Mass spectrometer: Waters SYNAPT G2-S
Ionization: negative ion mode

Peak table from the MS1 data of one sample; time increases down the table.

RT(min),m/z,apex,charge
4.38,319.074,4.0e2,-
4.38,239.129,3.7e2,-
4.40,321.156,3.8e3,1
4.40,327.109,1.6e3,-
4.40,245.139,9.8e2,-
4.40,270.061,7.2e2,-
4.40,231.160,5.7e2,-
4.40,325.167,3.8e2,-
4.40,315.088,3.5e2,-
4.43,306.138,1.2e3,-
4.43,265.145,1.1e3,-
4.43,223.098,8.1e2,-
4.43,459.095,7.1e2,-
4.43,401.146,3.7e2,-
4.43,283.155,2.9e2,-
4.43,173.118,2.8e2,-
4.44,435.224,3.5e3,1
4.44,254.103,2.2e3,-
4.44,373.151,1.2e3,1
4.44,174.956,1.1e3,-
4.44,261.113,9.1e2,-
4.44,529.138,8.8e2,1
4.44,656.298,8.7e2,2
4.44,379.013,8.7e2,-
4.44,409.207,6.5e2,-
4.44,256.156,5.3e2,-
4.44,395.173,4.2e2,-
4.46,185.118,2.2e3,-
4.46,230.140,1.6e3,-
4.46,283.119,1.1e3,-
4.46,271.117,6.9e2,-
4.46,633.295,6.1e2,2
4.46,285.171,5.6e2,-
4.46,164.072,5.1e2,-
4.46,150.056,4.6e2,-
4.46,401.182,4.1e2,-
4.46,403.108,3.9e2,-
4.46,106.066,3.5e2,-
4.46,349.202,3.2e2,-
4.48,241.144,1.4e3,-
4.48,194.045,8.0e2,-
4.48,236.083,7.8e2,-
4.48,425.145,7.7e2,-
4.48,381.133,6.5e2,-
4.48,225.113,4.0e2,-
4.48,180.103,3.1e2,-
4.48,297.172,2.9e2,-
4.48,380.032,2.7e2,-
4.50,269.139,2.6e3,-
4.50,273.171,2.4e3,1
4.50,237.125,1.3e3,-
4.50,299.186,8.2e2,-
4.50,403.196,3.6e2,-
4.50,358.052,3.5e2,-
4.50,377.181,3.4e2,-
4.50,435.156,2.9e2,-
4.50,558.138,2.6e2,-
4.51,243.124,3.4e3,1
4.51,321.011,2.1e3,1
4.51,199.098,1.5e3,-
4.51,570.280,1.1e3,-
4.51,522.203,9.7e2,1
4.51,427.198,8.4e2,1
4.51,271.062,7.6e2,-
4.51,265.108,5.7e2,-
4.51,291.090,4.7e2,-
4.51,349.128,4.6e2,-
4.51,183.102,3.1e2,-
4.51,302.161,3.0e2,-
4.51,404.132,2.9e2,-
4.51,371.135,2.7e2,-
4.53,575.276,2.8e3,-
4.53,387.167,2.1e3,-
4.53,844.431,1.9e3,-
4.53,398.113,1.9e3,-
4.53,368.081,1.9e3,-
4.53,850.448,1.8e3,-
4.53,155.108,1.6e3,1
4.53,716.296,1.6e3,1
4.53,621.271,1.2e3,-
4.53,352.112,9.3e2,-
4.53,590.231,9.3e2,-
4.53,413.079,7.3e2,-
4.53,489.259,6.7e2,-
4.53,206.155,6.5e2,-
4.53,388.109,6.3e2,-
4.53,374.170,5.8e2,-
4.53,226.030,3.4e2,-
4.53,289.002,2.6e2,-
4.55,198.113,4.1e3,1
4.55,551.272,2.0e3,1
4.55,403.161,1.5e3,1
4.55,380.175,1.3e3,1
4.55,433.115,1.2e3,1
4.55,357.118,7.5e2,-
4.55,242.995,5.0e2,-
4.55,252.033,3.7e2,-
4.55,349.166,3.2e2,-
4.55,448.220,2.7e2,-
4.56,383.171,4.4e3,1
4.56,473.073,3.5e3,1
4.56,455.276,2.5e3,-
4.56,171.102,2.0e3,-
4.56,319.139,1.3e3,-
4.56,431.193,1.3e3,1
4.56,267.124,9.4e2,-
4.56,297.040,9.2e2,-
4.56,363.166,8.2e2,1
4.56,345.156,7.2e2,-
4.56,153.092,7.2e2,-
4.56,373.188,6.7e2,-
4.56,349.186,5.9e2,-
4.56,509.195,4.2e2,-
4.58,435.224,3.7e3,1
4.58,254.101,3.3e3,1
4.58,142.123,3.1e3,-
4.58,505.099,2.9e3,1
4.58,411.192,2.1e3,-
4.58,212.002,1.7e3,-
4.58,286.038,1.5e3,-
4.58,329.066,1.2e3,-
4.58,231.124,1.1e3,-
4.58,637.142,8.3e2,1
4.58,313.167,4.4e2,-
4.58,421.161,3.2e2,-
4.58,691.191,2.6e2,-
4.58,265.119,2.6e2,-
4.61,316.072,1.7e3,-
4.61,457.187,1.7e3,-
4.61,289.166,4.5e2,-
4.61,292.126,4.1e2,-
4.61,242.140,3.4e2,-
4.61,189.002,3.1e2,-
4.63,254.139,5.1e3,1
4.63,405.213,5.1e2,-
4.63,295.131,4.6e2,-
4.63,397.154,4.6e2,-
4.63,346.131,4.3e2,-
4.63,386.999,4.0e2,-
4.63,425.184,3.9e2,-
4.63,337.038,3.7e2,-
4.64,285.170,1.2e3,1
4.64,139.112,5.5e2,-
4.64,695.177,5.2e2,-
4.64,187.099,3.5e2,-
4.64,419.132,2.8e2,-
4.64,463.152,2.8e2,-
4.66,419.098,2.2e3,1
4.66,234.974,8.5e2,-
4.66,165.092,5.7e2,-
4.66,259.027,4.6e2,-
4.66,179.070,4.0e2,-
4.66,366.022,3.3e2,-
4.66,286.166,3.2e2,-
4.66,556.113,3.0e2,-
4.66,121.065,2.6e2,-
4.68,563.177,2.8e3,1
4.68,219.139,2.4e3,-
4.68,331.116,1.4e3,-
4.68,185.117,4.0e2,-
4.68,309.028,2.9e2,-
4.68,343.140,2.6e2,-
4.70,514.234,2.7e3,1
4.70,243.102,2.4e3,1
4.70,247.059,2.4e3,-
4.70,329.100,1.6e3,1
4.70,137.097,9.2e2,-
4.70,433.209,8.8e2,-
4.70,217.123,7.7e2,-
4.70,181.086,7.0e2,-
4.70,379.144,5.5e2,-
4.70,391.072,5.2e2,-
4.70,228.078,5.0e2,-
4.70,508.222,4.5e2,-
4.70,207.065,4.2e2,-
4.70,385.112,3.3e2,-
4.70,363.075,3.0e2,-
4.70,135.045,3.0e2,-
4.71,387.202,3.7e3,1
4.71,199.097,2.0e3,-
4.71,282.134,1.3e3,-
4.71,184.098,1.1e3,-
4.71,201.113,7.2e2,-
4.71,245.139,5.3e2,-
4.71,199.115,5.0e2,-
4.71,527.050,4.0e2,-
4.71,373.149,3.3e2,-
4.71,179.107,2.9e2,-
4.73,363.166,1.9e3,-
4.73,383.171,1.6e3,1
4.73,389.144,1.2e3,-
4.73,238.108,5.4e2,-
4.73,213.113,4.5e2,-
4.73,269.137,4.4e2,-
4.73,244.156,4.1e2,-
4.73,169.122,3.1e2,-
4.73,291.093,2.8e2,-
4.73,455.192,2.7e2,-
4.75,265.144,1.2e3,-
4.75,389.146,9.4e2,-
